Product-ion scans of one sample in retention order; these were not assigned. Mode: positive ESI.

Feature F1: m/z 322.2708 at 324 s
(322.271, 999), (151.096, 303), (299.061, 110), (133.086, 66), (299.186, 52), (128.905, 47), (167.976, 46), (112.149, 46)

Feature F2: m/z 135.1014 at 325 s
(107.086, 999), (107.050, 375), (117.070, 97)

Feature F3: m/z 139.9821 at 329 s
(116.966, 999), (139.982, 715), (111.968, 23)

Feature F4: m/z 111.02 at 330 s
(111.021, 999), (102.957, 568)

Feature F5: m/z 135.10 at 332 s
(107.086, 999), (107.049, 449)

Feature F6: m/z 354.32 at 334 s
(131.088, 999), (117.073, 987), (149.099, 236), (313.292, 221), (331.303, 220), (135.084, 201), (145.104, 115), (147.084, 94), (107.052, 88), (113.078, 71)

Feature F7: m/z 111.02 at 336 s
(111.081, 999), (111.044, 720), (111.092, 640), (111.067, 169), (111.021, 130), (111.055, 123)

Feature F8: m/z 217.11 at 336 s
(173.081, 999), (155.070, 830), (111.044, 567), (129.070, 448), (147.080, 96), (101.060, 88), (129.055, 77), (161.132, 69), (128.062, 56), (199.148, 52)

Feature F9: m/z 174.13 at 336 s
(174.127, 999), (146.096, 379), (132.081, 130), (118.065, 33), (134.097, 24)

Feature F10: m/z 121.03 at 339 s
(121.028, 999), (105.070, 43), (115.971, 37), (111.044, 28)

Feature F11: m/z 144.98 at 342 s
(121.966, 999), (122.019, 805), (103.956, 157), (144.982, 42), (104.009, 35)

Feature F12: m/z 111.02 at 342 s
(111.081, 999), (111.045, 608), (111.092, 344), (111.067, 163), (111.056, 130), (111.022, 93)

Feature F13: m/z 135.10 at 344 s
(107.086, 999), (107.049, 326)

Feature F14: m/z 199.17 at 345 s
(111.117, 999), (100.076, 249), (125.003, 230), (158.002, 182), (106.992, 155), (158.154, 48), (109.102, 45), (176.013, 40), (123.117, 34)

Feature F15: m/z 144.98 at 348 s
(121.966, 999), (122.019, 800), (103.956, 166), (104.009, 50), (144.982, 34)

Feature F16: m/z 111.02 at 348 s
(111.081, 999), (111.044, 586), (111.092, 513), (111.055, 154), (111.021, 112)

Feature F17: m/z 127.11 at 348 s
(109.101, 999), (127.112, 184), (109.065, 144)

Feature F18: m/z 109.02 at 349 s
(109.101, 999), (109.065, 351), (109.076, 345)

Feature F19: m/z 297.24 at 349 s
(297.240, 999), (232.928, 221), (250.937, 185), (283.029, 86), (109.101, 86), (183.138, 61), (281.050, 55), (114.962, 46)

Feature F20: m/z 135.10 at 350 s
(107.086, 999), (107.049, 343)

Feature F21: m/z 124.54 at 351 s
(107.086, 999), (107.061, 973)

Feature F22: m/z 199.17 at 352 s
(111.117, 999), (125.003, 169), (100.076, 145), (158.003, 126), (106.992, 120), (158.154, 41), (111.081, 33), (107.086, 28), (163.148, 26), (125.097, 25)

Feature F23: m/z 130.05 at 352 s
(113.964, 999), (112.967, 58), (130.050, 52), (111.969, 36)

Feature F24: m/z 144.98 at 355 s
(121.966, 999), (122.019, 734), (103.956, 185), (144.982, 37), (104.009, 31)

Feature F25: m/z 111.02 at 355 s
(111.081, 999), (111.044, 690), (111.092, 680), (111.056, 240)

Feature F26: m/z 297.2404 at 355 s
(297.240, 999), (232.927, 102), (250.939, 56), (114.961, 53), (109.102, 38), (291.272, 31), (283.030, 28), (204.935, 25)

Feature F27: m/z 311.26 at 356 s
(209.116, 999), (237.112, 692), (114.961, 185), (146.170, 143), (120.931, 126)

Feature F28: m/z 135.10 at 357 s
(107.086, 999), (107.049, 299), (130.854, 68)

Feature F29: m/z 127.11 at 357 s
(109.101, 999), (109.065, 194), (127.112, 166), (102.971, 27)

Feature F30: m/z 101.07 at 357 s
(101.079, 999), (101.060, 710), (101.071, 559)

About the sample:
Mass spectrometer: qExactive
Study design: Swab samples from skin, mouth, stool, fermented foods and household surfaces were collected from people who ferment foods at home, to study the chemical ecology of home food fermentation. Samples were analysed by untargeted LC-MS/MS within 48 hours of collection.
Run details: run type: blank; method: C18 reversed phase, positive mode, QExactive, data-dependent MS/MS
Title: Fermentation Festival Samples GNPS
Tags: Fermentation
MassIVE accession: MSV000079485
